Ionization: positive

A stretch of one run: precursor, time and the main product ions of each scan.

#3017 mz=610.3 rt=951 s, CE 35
578.3(38)
449.2(97)
448.2(56)
437.2(11)
436.3(7)
435.4(5)
398.2(100)
397.2(52)
369.2(10)
368.2(8)
366.2(14)
365.1(5)
237.2(4)
196.2(8)
195.1(12)

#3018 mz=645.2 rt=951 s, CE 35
627.0(75)
561.5(4)
483.1(4)
465.1(97)
464.4(13)
436.1(8)
303.3(100)
285.2(45)
267.1(21)

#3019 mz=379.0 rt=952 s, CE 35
311.0(100)
310.0(34)

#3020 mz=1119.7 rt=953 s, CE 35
847.0(100)

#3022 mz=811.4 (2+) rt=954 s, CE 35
1222.6(8)
1166.7(6)
1165.5(17)
1164.6(9)
1066.5(7)
793.9(8)
793.2(6)
788.5(22)
737.5(29)
736.7(100)
728.5(5)
722.9(10)
681.0(18)
680.2(51)
666.2(15)

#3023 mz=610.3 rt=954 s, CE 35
592.3(6)
578.4(34)
577.3(9)
449.2(85)
448.2(75)
437.2(11)
436.2(7)
398.2(100)
397.2(64)
369.3(10)
368.2(8)
366.2(11)
365.2(10)
236.1(7)
196.2(7)
195.2(19)

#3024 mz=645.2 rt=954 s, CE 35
627.9(5)
626.9(78)
482.9(5)
465.0(89)
303.2(100)
285.2(22)
267.2(19)

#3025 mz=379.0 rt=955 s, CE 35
311.1(100)
310.0(31)

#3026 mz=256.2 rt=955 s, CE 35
239.1(100)
130.3(10)

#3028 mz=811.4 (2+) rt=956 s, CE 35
1222.6(8)
1221.6(5)
1166.5(5)
1165.5(19)
1164.5(9)
1066.5(11)
793.6(13)
789.0(10)
788.4(15)
737.5(35)
736.8(100)
728.1(7)
723.4(7)
722.7(10)
680.4(70)
667.0(8)
666.1(15)

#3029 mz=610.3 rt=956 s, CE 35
578.2(32)
577.4(10)
449.3(88)
448.2(73)
437.2(9)
436.3(11)
398.2(100)
397.2(60)
369.3(8)
368.3(10)
366.3(15)
365.2(8)
236.3(7)
195.1(14)

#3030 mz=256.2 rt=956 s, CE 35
239.1(100)

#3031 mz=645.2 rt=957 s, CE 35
636.7(11)
635.7(11)
628.2(11)
627.0(59)
626.4(23)
583.6(6)
583.0(4)
581.4(7)
575.6(7)
544.4(5)
540.2(4)
524.0(16)
522.0(7)
513.2(5)
494.3(6)
493.0(6)
483.0(5)
469.2(8)
464.9(64)
436.0(14)
417.5(6)
379.3(4)
303.1(100)
285.1(48)
267.0(10)
261.2(6)

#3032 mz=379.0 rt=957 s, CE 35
311.0(100)
310.0(30)

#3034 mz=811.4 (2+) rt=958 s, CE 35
1222.5(11)
1166.5(8)
1165.5(17)
1164.6(7)
1066.5(8)
794.0(10)
788.6(22)
737.5(31)
736.8(100)
727.9(6)
723.6(5)
722.8(20)
681.0(14)
680.2(53)
666.2(16)

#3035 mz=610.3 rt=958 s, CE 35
592.1(6)
578.2(36)
577.4(6)
449.3(100)
448.2(65)
437.2(13)
436.3(8)
398.3(98)
397.2(60)
369.3(12)
368.2(8)
366.2(13)
365.1(7)
237.2(5)
236.2(6)
196.2(7)
195.1(13)

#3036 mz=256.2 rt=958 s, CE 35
247.0(5)
239.1(100)
228.2(6)
131.3(4)
130.3(11)
102.2(5)

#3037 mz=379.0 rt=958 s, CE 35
311.0(100)
310.0(30)

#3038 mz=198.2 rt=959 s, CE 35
181.2(28)
180.1(39)
163.2(13)
156.4(23)
137.1(6)
135.2(14)
128.4(33)
123.1(4)
121.3(48)
114.3(32)
111.2(37)
107.3(50)
100.3(28)
97.2(100)
95.3(37)
93.2(48)
86.4(24)
83.2(72)
81.2(42)
71.3(20)
69.3(32)

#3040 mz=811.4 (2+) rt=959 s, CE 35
1222.5(8)
1221.5(5)
1166.7(5)
1165.5(17)
1164.5(12)
1066.4(7)
1065.4(6)
994.5(4)
793.8(6)
793.1(6)
788.9(6)
788.2(17)
737.0(100)
736.3(28)
727.8(6)
722.7(16)
681.5(5)
680.5(54)
679.8(18)
666.1(16)

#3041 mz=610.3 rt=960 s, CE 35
592.2(5)
578.3(34)
449.2(100)
448.2(49)
437.1(10)
436.2(7)
398.3(94)
397.2(54)
369.2(7)
366.3(13)
365.3(8)
237.2(6)
236.1(8)
196.2(7)
195.2(15)

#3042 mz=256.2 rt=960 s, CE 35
239.1(100)
203.2(11)
130.3(10)

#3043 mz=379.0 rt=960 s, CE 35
311.1(100)
310.0(30)

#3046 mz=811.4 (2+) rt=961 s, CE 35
1222.6(11)
1221.5(5)
1166.5(5)
1165.6(19)
1164.5(7)
1066.5(7)
1065.4(6)
793.5(12)
788.5(21)
737.5(29)
736.7(100)
728.0(10)
723.4(5)
722.7(12)
681.4(4)
680.4(61)
666.8(4)
666.1(15)

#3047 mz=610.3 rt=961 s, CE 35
592.2(6)
578.2(32)
577.3(6)
449.2(100)
448.2(60)
437.3(8)
436.2(10)
435.1(5)
398.2(90)
397.2(53)
369.2(9)
368.0(8)
366.2(11)
365.2(8)
236.1(9)
196.2(6)
195.2(14)

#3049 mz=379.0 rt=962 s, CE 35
310.9(100)
310.0(31)

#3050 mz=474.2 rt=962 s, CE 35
464.8(12)
456.7(20)
456.0(49)
385.1(4)
377.3(5)
357.2(4)
353.0(4)
345.1(10)
327.3(100)
326.2(16)
324.4(34)
322.7(5)
309.1(10)
294.9(57)
294.2(10)
277.2(4)
262.3(4)
261.1(5)
245.2(4)
230.9(9)
190.1(6)
174.2(5)
162.8(19)

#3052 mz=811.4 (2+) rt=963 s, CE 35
1222.5(6)
1166.5(5)
1165.5(12)
1066.5(8)
793.7(6)
788.5(18)
736.9(100)
722.9(15)
681.1(10)
680.2(38)
666.4(14)

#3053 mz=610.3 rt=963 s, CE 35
592.4(5)
578.3(35)
577.4(10)
449.3(100)
448.2(84)
437.3(15)
436.2(12)
398.2(99)
397.2(61)
369.2(11)
368.2(9)
366.3(10)
365.2(10)
236.2(8)
196.1(7)
195.1(20)

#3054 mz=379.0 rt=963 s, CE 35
311.0(100)
310.0(33)

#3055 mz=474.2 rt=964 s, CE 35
468.4(5)
456.9(10)
456.2(73)
442.7(5)
430.3(4)
345.3(12)
344.7(6)
327.2(100)
326.6(49)
324.8(28)
324.1(17)
312.1(5)
298.4(4)
295.0(35)
294.4(19)
262.2(7)
261.2(5)
258.5(6)
232.1(8)
230.7(5)
214.1(8)
213.0(10)
191.3(5)
163.2(9)
162.3(5)

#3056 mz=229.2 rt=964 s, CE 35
116.2(100)
86.4(5)

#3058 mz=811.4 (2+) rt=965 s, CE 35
1222.6(8)
1166.5(7)
1165.5(20)
1164.5(8)
1066.4(8)
1065.5(4)
995.5(4)
793.3(7)
788.6(17)
737.5(27)
736.8(100)
728.0(8)
722.8(16)
680.5(56)
679.9(13)
666.9(6)
666.3(18)

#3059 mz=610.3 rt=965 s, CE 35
593.2(4)
578.2(30)
577.3(7)
449.2(100)
448.2(67)
437.1(10)
436.2(11)
398.3(98)
397.3(58)
369.2(8)
368.2(11)
366.3(13)
365.2(8)
236.2(8)
196.2(5)
195.1(20)

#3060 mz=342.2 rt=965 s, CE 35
324.6(100)
323.5(11)
274.0(17)
163.2(54)
162.6(27)
117.2(20)

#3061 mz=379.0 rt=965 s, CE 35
310.9(100)
310.0(32)

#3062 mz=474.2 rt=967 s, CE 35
464.7(4)
462.4(6)
457.1(8)
456.2(88)
385.1(9)
345.3(6)
327.1(100)
326.1(27)
324.5(39)
323.5(10)
312.2(13)
309.4(6)
294.8(57)
294.2(8)
262.2(11)
258.9(5)
246.1(5)
244.9(5)
214.3(9)
213.1(13)
163.0(11)

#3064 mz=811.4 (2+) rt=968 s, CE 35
1222.6(8)
1166.5(6)
1165.5(22)
1164.5(8)
1066.5(8)
1065.5(4)
794.0(5)
793.4(7)
789.0(6)
788.3(17)
737.5(38)
736.8(100)
728.1(9)
723.7(5)
722.8(19)
680.3(61)
666.8(5)
666.2(15)

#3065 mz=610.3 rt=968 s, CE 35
578.2(37)
561.0(4)
449.2(100)
448.2(51)
437.1(16)
436.1(5)
435.2(4)
398.2(95)
397.2(39)
369.3(8)
368.2(5)
366.2(16)
365.2(7)
196.1(5)
195.1(15)

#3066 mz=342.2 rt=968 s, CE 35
324.6(100)
323.7(13)
322.8(4)
274.0(16)
162.9(86)
117.3(24)
